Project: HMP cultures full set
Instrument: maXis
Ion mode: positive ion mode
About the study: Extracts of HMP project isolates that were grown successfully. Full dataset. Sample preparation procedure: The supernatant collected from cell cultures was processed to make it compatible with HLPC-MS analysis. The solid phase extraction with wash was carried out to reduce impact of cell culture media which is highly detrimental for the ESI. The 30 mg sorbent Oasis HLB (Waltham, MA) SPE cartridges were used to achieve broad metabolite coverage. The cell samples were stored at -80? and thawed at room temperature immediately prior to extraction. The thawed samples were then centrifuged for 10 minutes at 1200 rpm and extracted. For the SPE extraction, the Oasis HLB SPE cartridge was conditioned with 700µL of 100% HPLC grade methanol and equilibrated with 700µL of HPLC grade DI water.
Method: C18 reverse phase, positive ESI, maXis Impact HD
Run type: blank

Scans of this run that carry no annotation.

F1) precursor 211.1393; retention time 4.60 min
peak_mz:
86.0871; 86.9474; 90.8959; 98.0543; 98.9673; 110.0541; 113.0616; 131.9347; 138.1222; 143.9945; 149.0051; 154.0671; 155.1387; 169.0845; 183.1410; 189.0814; 197.9840; 211.1394
Relative intensity:
12; 3; 8; 8; 5; 5; 3; 5; 13; 6; 4; 19; 4; 3; 3; 5; 5; 100

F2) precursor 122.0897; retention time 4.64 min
peak_mz:
103.0483; 105.0628; 122.0874
Relative intensity:
14; 100; 29

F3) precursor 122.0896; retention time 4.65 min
peak_mz:
77.0287; 79.0452; 81.0227; 104.0329; 105.0409; 105.0627; 106.0660; 106.9179; 122.0893
Relative intensity:
5; 11; 6; 4; 9; 100; 9; 3; 28

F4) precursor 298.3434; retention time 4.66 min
peak_mz:
84.0718; 127.9902; 129.0849; 133.1003; 166.8644; 167.1294; 186.2136; 202.9964; 210.0071; 225.0825; 235.1647; 239.2342; 253.0923; 256.0400; 257.2540; 259.0813; 273.0891; 275.0058; 275.9361; 280.2681; 285.0545; 287.1294; 289.0949; 291.9278; 298.3446
Relative intensity:
2; 2; 3; 2; 2; 1; 11; 2; 1; 3; 3; 2; 2; 3; 2; 1; 3; 2; 3; 2; 2; 2; 2; 2; 100

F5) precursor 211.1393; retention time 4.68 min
peak_mz:
84.9455; 86.0887; 114.0428; 114.0865; 121.0781; 123.0744; 125.9795; 127.0845; 136.1073; 138.1244; 143.9836; 154.0647; 160.9967; 167.9415; 168.9434; 183.1376; 207.9678; 211.1410
Relative intensity:
5; 19; 3; 10; 4; 3; 6; 4; 3; 9; 5; 5; 6; 4; 7; 5; 6; 100

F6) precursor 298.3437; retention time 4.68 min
peak_mz:
74.9107; 116.9777; 134.9343; 146.0658; 152.9476; 158.1861; 186.2133; 210.8902; 212.0633; 216.9585; 223.0334; 239.2340; 257.2403; 273.0685; 276.8822; 276.9332; 280.2520; 298.3453
Relative intensity:
4; 8; 9; 5; 6; 18; 11; 4; 8; 5; 4; 5; 6; 5; 7; 7; 6; 100

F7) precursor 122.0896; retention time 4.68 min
peak_mz:
90.9396; 103.0462; 105.0352; 105.0630; 106.0658; 114.1376; 122.0873
Relative intensity:
4; 7; 4; 100; 11; 2; 18

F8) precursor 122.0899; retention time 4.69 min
peak_mz:
79.0465; 94.0542; 97.0173; 105.0619; 106.0656; 122.0898
Relative intensity:
3; 2; 3; 100; 12; 21

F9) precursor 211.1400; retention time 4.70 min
peak_mz:
86.0885; 125.9806; 126.1236; 138.1227; 146.0324; 154.0594; 154.1170; 168.9414; 178.0645; 181.0597; 183.1436; 187.0697; 192.0273; 193.0552; 194.1211; 195.1037; 211.1397
Relative intensity:
17; 4; 4; 3; 3; 4; 3; 4; 5; 5; 18; 5; 2; 3; 7; 2; 100

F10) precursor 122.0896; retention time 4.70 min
peak_mz:
79.0457; 103.0456; 105.0620; 106.0652; 122.0871
Relative intensity:
4; 2; 100; 11; 19

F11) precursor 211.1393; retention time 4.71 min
peak_mz:
86.0873; 98.0526; 114.0836; 120.9668; 127.0802; 140.1373; 154.0697; 171.1001; 184.1442; 184.1568; 185.9783; 191.0349; 211.1393
Relative intensity:
5; 9; 11; 3; 4; 6; 19; 4; 4; 7; 6; 6; 100

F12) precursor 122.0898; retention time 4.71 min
peak_mz:
96.0466; 103.0445; 105.0627; 105.0929; 105.8514; 106.0630; 106.9853; 112.0307; 122.0907
Relative intensity:
5; 12; 100; 8; 3; 12; 3; 4; 19

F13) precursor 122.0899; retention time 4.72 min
peak_mz:
79.0466; 103.0458; 105.0616; 106.0692; 122.0900
Relative intensity:
12; 9; 100; 10; 21

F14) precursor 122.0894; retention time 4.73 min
peak_mz:
77.0274; 79.0426; 82.9369; 105.0329; 105.0620; 106.0639; 106.9316; 122.0897
Relative intensity:
3; 2; 3; 2; 100; 16; 2; 60

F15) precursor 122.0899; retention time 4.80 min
peak_mz:
105.0625; 106.0667; 122.0909
Relative intensity:
100; 13; 20

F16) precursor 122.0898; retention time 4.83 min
peak_mz:
79.0437; 82.0555; 103.0489; 105.0619; 106.0668; 122.0902
Relative intensity:
4; 1; 4; 100; 14; 31

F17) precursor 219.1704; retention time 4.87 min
peak_mz:
84.0700; 130.9959; 135.0174; 135.9243; 147.0731; 157.0945; 167.0209; 194.9766; 195.0070; 197.0085; 198.9823; 200.1264; 203.1402; 219.1710
Relative intensity:
10; 7; 10; 10; 7; 6; 7; 6; 8; 10; 8; 10; 9; 100

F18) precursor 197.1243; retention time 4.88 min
peak_mz:
115.9506; 133.9604; 141.1332; 154.0706; 169.1285; 173.0761; 178.0532; 197.1239
Relative intensity:
5; 10; 12; 11; 18; 14; 8; 100

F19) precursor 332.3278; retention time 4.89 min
peak_mz:
91.0458; 92.0477; 102.9624; 184.9811; 196.8976; 197.1267; 205.0090; 211.1463; 215.1025; 216.0355; 237.7318; 239.9433; 240.0683; 240.2057; 240.2616; 241.1947; 241.2679; 244.2312; 247.0047; 251.0140; 273.0455; 284.9469; 310.9026; 313.2003; 323.9335; 325.0765; 327.0766; 330.3320; 332.3279
Relative intensity:
15; 1; 1; 1; 1; 1; 1; 1; 1; 1; 1; 1; 1; 1; 7; 1; 3; 1; 1; 1; 1; 1; 1; 1; 1; 1; 1; 1; 100

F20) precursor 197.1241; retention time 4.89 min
peak_mz:
74.9225; 99.0802; 124.1097; 132.9687; 138.9458; 139.1041; 154.0685; 156.9537; 180.0996; 184.9758; 197.1244
Relative intensity:
9; 5; 10; 7; 5; 5; 18; 8; 5; 4; 100

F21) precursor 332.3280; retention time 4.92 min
peak_mz:
85.0918; 91.0466; 92.0477; 125.9905; 152.9672; 157.0105; 168.8554; 182.1342; 205.0238; 220.9653; 222.0577; 237.1066; 240.2648; 241.2766; 273.0994; 280.0243; 289.0937; 293.0965; 307.0706; 313.0735; 313.2913; 332.3275
Relative intensity:
1; 16; 1; 1; 1; 1; 1; 1; 1; 1; 1; 1; 5; 1; 1; 1; 1; 1; 1; 1; 1; 100

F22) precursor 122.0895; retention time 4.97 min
peak_mz:
79.0454; 84.0034; 105.0625; 106.0667; 118.0005; 122.0901
Relative intensity:
16; 4; 100; 12; 5; 20

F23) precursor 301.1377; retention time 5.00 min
peak_mz:
83.0407; 91.0452; 106.0656; 110.9688; 113.0544; 116.9739; 125.0320; 125.1264; 132.9817; 173.0067; 187.1376; 199.0745; 200.9248; 211.0271; 236.9817; 238.0255; 245.1283; 245.9434; 253.1140; 261.9261; 264.0712; 272.0508; 277.1122; 281.2367; 286.9063; 296.9962; 297.0990; 299.0639; 299.3455; 301.1376
Relative intensity:
9; 6; 11; 14; 9; 13; 14; 8; 7; 9; 9; 18; 11; 9; 9; 8; 12; 13; 13; 7; 8; 11; 7; 8; 11; 8; 8; 9; 5; 100

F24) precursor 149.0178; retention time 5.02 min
peak_mz:
93.0243; 109.0164; 121.0232; 122.0255; 149.0182
Relative intensity:
2; 2; 13; 2; 100

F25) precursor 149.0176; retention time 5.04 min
peak_mz:
80.0143; 93.0244; 116.9605; 121.0206; 146.0241; 149.0172
Relative intensity:
2; 1; 1; 24; 1; 100

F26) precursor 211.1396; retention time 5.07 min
peak_mz:
86.0840; 87.0880; 98.0520; 105.0356; 126.0982; 127.0757; 137.0193; 138.0897; 138.1125; 144.9934; 154.0623; 165.0996; 166.1245; 169.9396; 183.1514; 188.0619; 197.0116; 211.1388
Relative intensity:
3; 4; 10; 5; 6; 4; 4; 3; 5; 3; 4; 4; 6; 5; 12; 4; 5; 100

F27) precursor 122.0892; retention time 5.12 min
peak_mz:
77.0304; 79.0459; 105.0617; 106.0647; 108.1081; 122.0900
Relative intensity:
7; 12; 100; 7; 2; 27

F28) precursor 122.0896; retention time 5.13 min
peak_mz:
79.0425; 105.0615; 106.0671; 122.0904
Relative intensity:
5; 100; 10; 49

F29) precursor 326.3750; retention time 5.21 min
peak_mz:
74.9225; 127.9953; 148.8932; 149.0472; 150.0541; 158.2077; 182.9704; 184.2016; 186.2173; 186.7800; 187.2137; 187.9863; 202.9997; 209.0455; 226.1117; 242.9622; 280.0723; 282.3080; 283.1637; 283.9273; 287.0624; 289.1042; 321.0829; 323.0727; 323.1386; 326.3750
Relative intensity:
1; 1; 1; 1; 1; 1; 1; 2; 12; 1; 2; 1; 1; 1; 1; 1; 1; 1; 1; 1; 1; 1; 1; 1; 1; 100

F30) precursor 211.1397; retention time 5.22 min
peak_mz:
84.9513; 86.0877; 98.0510; 127.0827; 137.0496; 138.1201; 151.9768; 153.0678; 154.0673; 155.1541; 167.0168; 171.9232; 177.0663; 183.1475; 211.1381
Relative intensity:
7; 13; 11; 5; 5; 7; 3; 4; 3; 8; 5; 7; 5; 3; 100
